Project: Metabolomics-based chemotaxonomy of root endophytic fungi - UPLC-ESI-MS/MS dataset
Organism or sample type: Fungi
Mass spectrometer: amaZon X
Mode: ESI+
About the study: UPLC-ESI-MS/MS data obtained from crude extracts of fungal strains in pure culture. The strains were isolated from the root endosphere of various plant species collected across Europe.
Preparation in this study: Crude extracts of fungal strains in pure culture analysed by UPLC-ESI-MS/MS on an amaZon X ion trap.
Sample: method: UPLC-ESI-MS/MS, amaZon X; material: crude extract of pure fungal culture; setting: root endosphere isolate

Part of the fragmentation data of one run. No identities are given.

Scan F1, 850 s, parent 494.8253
270.314 (100), 477.290 (91), 283.134 (82), 479.353 (64), 478.223 (33), 271.321 (29), 242.145 (17), 453.136 (15), 449.381 (13), 227.116 (12), 476.209 (12), 421.316 (11), 298.292 (10), 476.652 (9), 435.260 (9), 272.180 (9), 393.233 (8), 439.251 (7), 327.235 (7), 243.061 (7), 413.082 (7), 401.150 (7)

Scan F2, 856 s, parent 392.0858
289.200 (100), 177.203 (88), 307.183 (56), 149.023 (45), 321.180 (42), 376.270 (42), 267.177 (34), 290.192 (27), 263.166 (26), 279.098 (23), 320.174 (20), 268.167 (19), 237.162 (19), 249.134 (18), 322.196 (16), 167.020 (16), 293.186 (15), 227.145 (15), 333.192 (14), 213.120 (13), 251.068 (12), 308.137 (12)

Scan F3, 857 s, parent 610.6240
355.050 (100), 356.027 (27), 268.961 (14), 357.029 (13), 284.976 (10), 269.936 (4), 270.943 (4), 286.005 (3), 286.971 (3), 535.424 (2)

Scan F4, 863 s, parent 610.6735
355.020 (100), 356.030 (24), 357.015 (13), 268.967 (12), 284.958 (11), 270.962 (3), 269.949 (2), 285.952 (2)

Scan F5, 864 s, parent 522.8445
298.359 (100), 270.273 (87), 299.351 (35), 271.230 (11), 437.023 (7), 269.022 (6), 477.335 (6), 505.153 (5), 191.134 (5), 268.323 (5), 505.346 (4), 504.339 (4), 298.674 (4), 465.241 (4), 177.022 (3), 255.054 (3), 443.397 (3), 349.209 (3), 503.932 (3), 252.209 (3), 156.116 (3), 459.053 (3)

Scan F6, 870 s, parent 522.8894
270.331 (100), 298.340 (91), 505.184 (33), 504.252 (31), 507.266 (30), 505.397 (28), 299.270 (20), 269.163 (15), 506.263 (13), 297.212 (10), 465.285 (9), 283.126 (8), 503.576 (7), 504.676 (7), 487.307 (6), 401.272 (5), 296.330 (5), 239.241 (5), 305.178 (5), 322.147 (5), 486.359 (5), 479.381 (5)

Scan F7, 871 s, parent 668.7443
283.299 (100), 311.302 (74), 593.440 (25), 312.316 (20), 284.279 (18), 537.407 (14), 631.403 (13), 594.425 (12), 651.270 (8), 595.406 (7), 325.351 (7), 537.128 (7), 309.268 (6), 650.413 (6), 650.595 (5), 649.328 (5), 651.590 (5), 538.035 (4), 551.300 (4), 493.240 (4), 310.209 (4), 327.077 (4)

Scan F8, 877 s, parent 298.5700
252.872 (100), 220.898 (67), 279.133 (63), 280.120 (50), 281.113 (46), 243.084 (40), 226.848 (38), 245.116 (30), 201.109 (30), 241.022 (26), 183.177 (26), 105.990 (18), 255.178 (17), 189.178 (16), 157.084 (15), 239.209 (13), 173.022 (12), 269.270 (11), 186.240 (11), 161.146 (8), 151.179 (8), 111.110 (8)

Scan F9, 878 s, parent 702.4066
429.063 (100), 430.075 (35), 445.042 (35), 355.045 (35), 371.039 (21), 223.064 (19), 446.108 (12), 268.996 (10), 356.024 (9), 297.031 (7), 266.957 (6), 666.386 (6), 371.995 (6), 666.782 (5), 684.389 (4), 394.173 (4), 284.899 (4), 359.029 (4), 462.064 (4), 281.116 (4), 361.997 (4), 589.241 (4)

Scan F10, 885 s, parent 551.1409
535.422 (100), 298.326 (70), 283.172 (9), 341.098 (4), 447.287 (3), 300.297 (3), 532.464 (3), 491.471 (3), 534.561 (2), 296.338 (2)

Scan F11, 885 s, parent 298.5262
252.800 (100), 281.129 (95), 279.176 (65), 150.102 (61), 255.147 (58), 239.116 (46), 237.959 (46), 262.773 (41), 241.215 (39), 243.240 (36), 254.241 (34), 240.959 (31), 252.120 (31), 213.241 (26), 269.337 (25), 137.053 (24), 228.990 (17), 215.022 (12), 237.177 (12), 109.146 (11), 212.052 (11), 269.051 (9)

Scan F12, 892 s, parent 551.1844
298.366 (100), 535.363 (79), 299.322 (17), 534.545 (8), 532.349 (7), 283.233 (6), 296.276 (4), 341.211 (4), 227.197 (4), 533.386 (4), 504.411 (3), 300.352 (3), 505.124 (3), 534.252 (3), 531.367 (2), 532.016 (2), 524.439 (2)
